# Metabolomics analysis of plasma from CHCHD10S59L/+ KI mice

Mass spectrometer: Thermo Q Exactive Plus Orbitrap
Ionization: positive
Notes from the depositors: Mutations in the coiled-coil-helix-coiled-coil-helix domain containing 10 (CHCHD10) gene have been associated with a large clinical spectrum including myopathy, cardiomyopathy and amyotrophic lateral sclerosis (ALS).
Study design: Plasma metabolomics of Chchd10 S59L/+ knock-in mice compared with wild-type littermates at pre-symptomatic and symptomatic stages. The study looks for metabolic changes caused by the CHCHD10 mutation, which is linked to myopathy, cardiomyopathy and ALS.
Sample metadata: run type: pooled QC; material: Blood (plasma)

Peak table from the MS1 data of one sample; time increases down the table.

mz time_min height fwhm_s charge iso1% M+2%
71.050 1.24 2.0e6 3 - - -
85.065 1.24 1.8e6 5 - - -
83.050 1.24 1.8e6 3 - - -
111.117 1.24 1.4e6 6 - - -
331.131 1.24 1.4e6 3 - - -
112.076 1.24 1.2e6 4 - - -
559.521 1.24 1.0e6 2 - - -
355.191 1.24 9.7e5 1 - - -
99.081 1.24 8.3e5 15 - - -
310.275 1.25 2.9e6 3 - - -
609.521 1.25 2.1e6 4 - - -
320.258 1.25 2.0e6 3 - - -
71.086 1.25 2.0e6 2 - - -
308.296 1.25 1.8e6 3 - - -
312.290 1.25 1.6e6 3 - - -
237.149 1.25 1.6e6 5 - - -
120.089 1.25 1.2e6 5 - - -
151.076 1.25 1.0e6 13 - - -
207.175 1.25 8.8e5 9 - - -
133.065 1.25 6.5e5 4 - - -
253.253 1.25 2.3e6 3 - - -
143.107 1.25 1.6e6 4 - - -
682.447 1.25 1.4e6 2 - - -
121.065 1.25 1.1e6 15 - - -
255.160 1.25 9.0e5 2 - - -
269.268 1.25 8.8e5 4 - - -
333.301 1.26 3.0e6 3 - - -
137.133 1.26 2.1e6 6 - - -
224.202 1.26 1.5e6 7 - - -
72.285 1.26 1.5e6 2 - - -
385.348 1.26 1.1e6 2 - - -
340.286 1.26 9.1e5 5 - - -
512.417 1.26 1.9e6 2 - - -
249.106 1.26 1.8e6 3 - - -
225.197 1.26 1.6e6 3 - - -
319.285 1.26 1.5e6 3 - - -
389.198 1.26 1.4e6 8 - - -
269.129 1.26 1.4e6 4 - - -
424.234 1.26 1.2e6 6 - - -
82.074 1.26 7.7e5 2 - - -
408.370 1.27 1.7e6 2 - - -
179.180 1.27 1.6e6 3 - - -
338.270 1.27 1.5e6 3 - - -
397.296 1.27 1.5e6 2 - - -
306.243 1.27 1.2e6 3 - - -
378.331 1.27 1.5e6 3 - - -
265.217 1.27 1.5e6 4 - - -
266.249 1.27 1.5e6 2 - - -
157.142 1.27 1.4e6 2 - - -
378.162 1.27 1.4e6 2 - - -
336.312 1.27 1.1e6 1 - - -
253.217 1.28 1.8e6 3 - - -
591.511 1.28 1.5e6 2 - - -
607.506 1.28 1.5e6 3 - - -
271.228 1.28 1.2e6 2 - - -
593.527 1.28 1.1e6 2 - - -
367.213 1.28 9.5e5 5 - - -
556.358 1.28 6.9e5 1 - - -
272.259 1.28 2.5e6 5 - - -
252.079 1.28 2.3e6 3 - - -
247.101 1.28 2.1e6 3 - - -
291.254 1.28 1.8e6 3 - - -
224.084 1.28 1.7e6 3 - - -
517.320 1.28 1.6e6 4 - - -
332.221 1.28 1.4e6 5 - - -
437.412 1.28 1.3e6 2 - - -
508.458 1.28 9.1e5 2 - - -
184.142 1.28 8.8e5 2 - - -
150.136 1.28 6.5e5 5 - - -
294.128 1.28 3.1e6 3 - - -
207.058 1.28 2.8e6 3 - - -
146.060 1.28 2.3e6 3 - - -
125.016 1.28 1.2e6 5 - - -
342.265 1.28 1.1e6 4 - - -
755.563 1.28 6.9e5 2 - - -
249.149 1.28 6.7e5 4 - - -
252.107 1.28 5.2e5 2 - - -
255.208 1.28 4.9e5 2 - - -
498.290 1.29 3.1e6 2 1 28 -
480.279 1.29 3.0e6 2 - - -
363.311 1.29 2.6e6 3 1 20 -
280.228 1.29 2.0e6 4 - - -
343.333 1.29 1.9e6 3 - - -
191.180 1.29 1.8e6 7 - - -
283.247 1.29 1.7e6 3 - - -
235.206 1.29 1.3e6 5 - - -
219.175 1.29 1.2e6 3 - - -
483.381 1.29 1.2e6 6 - - -
217.196 1.29 1.0e6 2 - - -
291.157 1.29 1.0e6 2 - - -
400.234 1.29 9.4e5 2 - - -
348.151 1.29 8.7e5 2 - - -
74.061 1.29 8.1e5 3 - - -
289.181 1.29 7.1e5 5 - - -
300.290 1.29 1.4e6 4 - - -
253.144 1.29 1.3e6 4 - - -
247.206 1.29 1.3e6 6 - - -
347.186 1.29 9.5e5 5 - - -
266.095 1.29 9.3e5 2 - - -
608.509 1.29 9.2e5 2 - - -
225.222 1.29 8.1e5 2 - - -
307.239 1.29 7.9e5 2 - - -
391.213 1.29 7.6e5 2 - - -
403.216 1.29 7.6e5 2 - - -
426.359 1.29 7.2e5 2 - - -
221.118 1.29 6.8e5 6 - - -
177.092 1.29 6.6e5 7 - - -
258.207 1.30 1.4e6 2 - - -
249.222 1.30 1.2e6 6 - - -
209.073 1.30 1.1e6 2 - - -
508.328 1.30 1.0e6 3 - - -
205.159 1.30 9.9e5 2 - - -
375.156 1.30 8.7e5 3 - - -
187.149 1.30 7.2e5 2 - - -
251.165 1.30 7.1e5 4 - - -
518.300 1.30 5.3e5 2 - - -
268.264 1.30 2.5e6 3 - - -
236.202 1.30 1.6e6 3 - - -
267.160 1.30 1.3e6 3 - - -
354.265 1.30 1.1e6 3 - - -
158.154 1.30 1.0e6 4 - - -
382.333 1.30 9.4e5 2 - - -
340.249 1.30 9.0e5 5 - - -
365.197 1.30 8.7e5 5 - - -
480.427 1.30 7.1e5 2 - - -
255.114 1.30 5.5e5 5 - - -
121.967 1.30 5.3e5 1 - - -
402.250 1.30 4.8e5 1 - - -
223.170 1.31 2.7e6 2 - - -
355.296 1.31 2.2e6 3 1 30 -
433.380 1.31 1.9e6 3 - - -
274.181 1.31 1.3e6 3 - - -
623.502 1.31 1.1e6 3 - - -
236.084 1.31 1.1e6 4 - - -
169.086 1.31 1.0e6 4 - - -
313.192 1.31 8.0e5 2 - - -
252.233 1.31 7.5e5 3 - - -
407.208 1.31 4.6e5 3 - - -
251.139 1.31 2.4e6 2 - - -
268.191 1.31 2.2e6 2 - - -
354.301 1.31 1.9e6 2 - - -
207.123 1.31 1.5e6 3 - - -
272.223 1.31 1.5e6 2 - - -
355.212 1.31 9.8e5 1 - - -
266.176 1.31 8.6e5 4 - - -
270.207 1.31 8.3e5 4 - - -
484.328 1.31 7.8e5 2 - - -
225.185 1.31 7.5e5 2 - - -
375.218 1.31 7.0e5 2 - - -
174.055 1.31 7.0e5 2 - - -
353.233 1.31 6.7e5 2 - - -
219.139 1.31 6.6e5 4 - - -
251.128 1.31 6.4e5 2 - - -
329.187 1.31 6.2e5 2 - - -
227.212 1.31 6.0e5 1 - - -
390.222 1.32 2.2e6 2 - - -
347.223 1.32 2.2e6 2 - - -
425.412 1.32 2.1e6 2 - - -
334.236 1.32 1.7e6 3 - - -
421.354 1.32 1.5e6 2 - - -
146.981 1.32 1.5e6 3 - - -
324.135 1.32 1.3e6 3 - - -
274.217 1.32 1.3e6 5 - - -
224.092 1.32 1.2e6 2 - - -
217.155 1.32 1.1e6 3 - - -
407.174 1.32 1.1e6 3 - - -
421.380 1.32 9.3e5 3 - - -
405.192 1.32 9.1e5 5 - - -
263.202 1.32 7.5e5 3 - - -
353.281 1.32 6.7e5 1 - - -
222.186 1.32 6.6e5 2 - - -
111.045 1.32 6.3e5 3 - - -
256.119 1.32 6.1e5 1 - - -
350.233 1.32 6.1e5 3 - - -
225.113 1.32 5.8e5 4 - - -
466.411 1.32 4.9e5 1 - - -
456.224 1.32 4.8e5 3 - - -
306.207 1.32 3.1e6 4 1 22 -
196.170 1.32 2.9e6 6 - - -
259.206 1.32 2.9e6 3 - - -
284.223 1.32 2.4e6 3 - - -
344.244 1.32 2.3e6 4 - - -
285.124 1.32 2.1e6 3 - - -
357.312 1.32 2.1e6 2 - - -
242.176 1.32 2.0e6 3 - - -
266.212 1.32 1.9e6 3 - - -
511.412 1.32 1.2e6 2 - - -
690.554 1.32 1.2e6 2 - - -
359.328 1.32 1.0e6 3 - - -
377.200 1.32 8.9e5 2 - - -
381.349 1.32 8.7e5 2 - - -
307.191 1.32 8.3e5 4 - - -
302.176 1.32 8.2e5 1 - - -
423.396 1.32 7.9e5 2 - - -
279.171 1.32 7.8e5 3 - - -
322.239 1.32 7.7e5 3 - - -
249.186 1.32 7.3e5 3 - - -
265.144 1.32 7.3e5 3 - - -
252.196 1.32 7.1e5 3 - - -
460.328 1.32 6.6e5 2 - - -
235.133 1.32 6.3e5 4 - - -
267.196 1.32 5.4e5 3 - - -
237.124 1.32 1.8e6 3 - - -
254.176 1.32 1.5e6 3 - - -
342.229 1.32 1.3e6 4 - - -
290.176 1.32 9.8e5 2 - - -
343.166 1.32 8.4e5 3 - - -
407.338 1.32 7.0e5 2 - - -
280.092 1.32 6.5e5 2 - - -
178.100 1.32 6.4e5 2 - - -
286.202 1.32 5.2e5 2 - - -
203.140 1.33 2.9e6 2 - - -
185.165 1.33 1.5e6 2 - - -
238.181 1.33 1.3e6 3 - - -
540.236 1.33 1.2e6 3 - - -
166.087 1.33 1.2e6 6 - - -
336.173 1.33 8.8e5 2 - - -
264.160 1.33 8.7e5 2 - - -
215.165 1.33 8.6e5 2 - - -
221.154 1.33 8.3e5 5 - - -
252.089 1.33 7.4e5 3 - - -
194.154 1.33 7.1e5 2 - - -
516.391 1.33 6.3e5 2 - - -
157.123 1.33 5.8e5 2 - - -
358.260 1.33 5.7e5 1 - - -
159.117 1.33 1.7e6 9 - - -
141.959 1.33 1.6e6 4 - - -
227.140 1.33 1.4e6 2 - - -
184.986 1.33 1.1e6 4 - - -
282.207 1.33 1.0e6 4 - - -
222.149 1.33 8.5e5 2 - - -
223.989 1.33 7.2e5 4 - - -
295.203 1.33 6.9e5 2 - - -
182.986 1.34 2.9e6 3 - - -
208.170 1.34 2.1e6 2 - - -
305.187 1.34 1.5e6 3 - - -
201.106 1.34 1.2e6 2 - - -
231.106 1.34 1.2e6 2 - - -
224.165 1.34 1.1e6 3 - - -
201.149 1.34 1.0e6 2 - - -
552.485 1.34 8.1e5 2 - - -
201.160 1.34 8.0e5 1 - - -
207.139 1.34 7.9e5 3 - - -
223.053 1.34 6.2e5 2 - - -
207.102 1.34 6.0e5 5 - - -
205.123 1.34 5.0e5 2 - - -
145.076 1.34 4.8e5 1 - - -
138.128 1.34 2.8e6 2 - - -
256.191 1.34 2.7e6 4 - - -
183.150 1.34 2.0e6 2 - - -
268.074 1.34 2.0e6 2 - - -
499.376 1.34 1.9e6 2 - - -
177.128 1.34 1.8e6 11 - - -
230.176 1.34 1.7e6 3 - - -
357.174 1.34 1.5e6 2 - - -
451.392 1.34 9.8e5 3 - - -
177.047 1.34 9.6e5 2 - - -
507.330 1.34 8.6e5 1 - - -
166.159 1.34 7.9e5 1 - - -
340.213 1.34 7.3e5 7 - - -
233.075 1.34 6.8e5 2 - - -
197.118 1.34 6.6e5 3 - - -
188.071 1.34 6.5e5 2 - - -
120.081 1.34 6.2e5 2 - - -
149.101 1.34 6.1e5 4 - - -
164.020 1.34 5.5e5 1 - - -
160.076 1.34 4.9e5 1 - - -
81.034 1.34 4.4e5 1 - - -
151.112 1.35 2.8e6 9 - - -
85.066 1.35 2.2e6 4 - - -
208.134 1.35 1.7e6 3 - - -
187.133 1.35 1.6e6 2 - - -
467.386 1.35 1.3e6 4 - - -
379.179 1.35 1.2e6 2 - - -
453.406 1.35 9.7e5 2 - - -
240.160 1.35 8.4e5 3 - - -
113.964 1.35 8.0e5 3 - - -
256.155 1.35 7.3e5 4 - - -
524.454 1.35 6.9e5 1 - - -
562.327 1.35 6.8e5 1 - - -
173.097 1.35 6.6e5 3 - - -
136.076 1.35 6.4e5 2 - - -
310.202 1.35 6.0e5 3 - - -
145.102 1.35 2.7e6 3 - - -
437.375 1.35 2.3e6 2 - - -
209.118 1.35 2.2e6 3 - - -
301.119 1.35 1.9e6 3 - - -
258.171 1.35 1.8e6 2 - - -
179.107 1.35 1.3e6 4 - - -
164.144 1.35 1.3e6 1 - - -
353.317 1.35 1.3e6 2 - - -
203.128 1.35 1.2e6 2 - - -
185.118 1.35 1.0e6 5 - - -
139.988 1.35 1.0e6 3 - - -
288.254 1.35 9.9e5 2 - - -
199.133 1.35 9.7e5 1 - - -
271.202 1.35 9.0e5 2 - - -
229.144 1.35 8.2e5 4 - - -
250.142 1.35 8.1e5 2 - - -
251.201 1.35 7.9e5 2 - - -
166.123 1.35 6.8e5 2 - - -
586.379 1.35 5.9e5 1 - - -
168.139 1.36 2.3e6 4 - - -
214.144 1.36 2.0e6 5 - - -
180.139 1.36 1.5e6 2 - - -
496.422 1.36 1.5e6 2 1 36 -
321.218 1.36 9.8e5 5 - - -
196.134 1.36 2.7e6 3 - - -
425.376 1.36 2.1e6 2 - - -
211.133 1.36 1.1e6 4 - - -
435.359 1.36 7.8e5 3 - - -
169.134 1.36 6.2e5 1 - - -
151.097 1.36 9.1e5 1 - - -
224.186 1.36 9.0e5 2 - - -
413.302 1.36 5.9e5 1 - - -
82.074 1.36 4.9e5 1 - - -
71.050 1.37 2.3e6 3 - - -
191.107 1.37 2.0e6 5 - - -
212.092 1.37 1.5e6 2 - - -
465.370 1.37 1.3e6 3 - - -
409.344 1.37 1.3e6 2 - - -
283.075 1.37 9.6e5 3 - - -
136.113 1.37 8.4e5 2 - - -
819.593 1.37 7.4e5 2 - - -
455.385 1.37 7.2e5 2 - - -
331.268 1.37 6.4e5 3 - - -
468.391 1.37 3.1e6 3 1 29 -
100.113 1.37 2.9e6 3 - - -
570.459 1.37 2.6e6 2 1 42 -
216.196 1.37 2.4e6 2 - - -
426.323 1.37 2.0e6 3 - - -
533.316 1.37 2.0e6 2 - - -
614.486 1.37 1.8e6 2 - - -
768.560 1.37 1.7e6 3 - - -
746.547 1.37 1.6e6 3 2 81 -
584.475 1.37 1.1e6 2 - - -
434.268 1.37 1.1e6 2 - - -
361.140 1.37 1.1e6 4 - - -
65.039 1.37 1.0e6 2 - - -
644.476 1.37 9.5e5 3 - - -
212.129 1.37 9.3e5 13 - - -
827.105 1.37 8.8e5 1 - - -
581.433 1.37 8.8e5 3 - - -
102.092 1.37 7.9e5 5 - - -
637.973 1.37 7.7e5 2 - - -
140.107 1.37 7.6e5 5 - - -
558.347 1.37 7.3e5 2 - - -
516.301 1.38 2.9e6 2 - - -
634.454 1.38 2.6e6 2 - - -
512.417 1.38 2.5e6 2 1 38 -
367.260 1.38 2.4e6 3 - - -
397.308 1.38 2.3e6 2 - - -
251.186 1.38 2.2e6 3 - - -
255.175 1.38 2.1e6 3 - - -
515.316 1.38 1.5e6 2 - - -
330.247 1.38 1.2e6 3 - - -
106.074 1.38 1.1e6 3 - - -
442.339 1.38 9.3e5 2 - - -
710.518 1.38 9.3e5 2 2 82 -
782.577 1.38 9.1e5 3 - - -
73.066 1.38 8.9e5 3 - - -
324.266 1.38 8.8e5 2 - - -
165.091 1.38 8.5e5 8 - - -
245.060 1.38 7.5e5 2 - - -
451.354 1.38 7.0e5 3 - - -
355.260 1.38 3.1e6 3 - - -
330.265 1.38 2.8e6 3 - - -
263.201 1.38 2.6e6 2 - - -
603.537 1.38 2.3e6 2 1 54 -
115.055 1.38 2.1e6 3 - - -
283.239 1.38 2.0e6 2 - - -
546.311 1.38 2.0e6 2 1 40 -
556.444 1.38 1.9e6 2 1 39 -
395.292 1.38 1.8e6 2 - - -
695.513 1.38 1.7e6 3 - - -
600.469 1.38 1.7e6 2 1 50 -
453.370 1.38 1.7e6 4 - - -
161.096 1.38 1.6e6 2 - - -
666.492 1.38 1.5e6 3 2 61 -
630.464 1.38 1.5e6 3 2 48 -
245.191 1.38 1.5e6 2 - - -
804.589 1.38 1.5e6 3 2 94 -
575.505 1.38 1.5e6 2 1 43 -
171.115 1.38 1.4e6 2 - - -
625.521 1.38 1.4e6 2 - - -
797.581 1.38 1.3e6 3 2 119 -
658.512 1.38 1.3e6 2 - - -
113.097 1.38 1.2e6 2 - - -
400.153 1.38 1.2e6 2 - - -
540.448 1.38 1.2e6 2 - - -
285.255 1.38 1.2e6 2 - - -
80.050 1.38 1.2e6 3 - - -
463.354 1.38 1.2e6 4 - - -
644.498 1.38 1.1e6 2 - - -
132.081 1.38 1.1e6 3 - - -
373.275 1.38 1.0e6 2 - - -
479.350 1.38 1.0e6 2 - - -
732.531 1.38 1.0e6 2 - - -
438.299 1.38 9.9e5 2 - - -
681.497 1.38 9.8e5 2 2 78 -
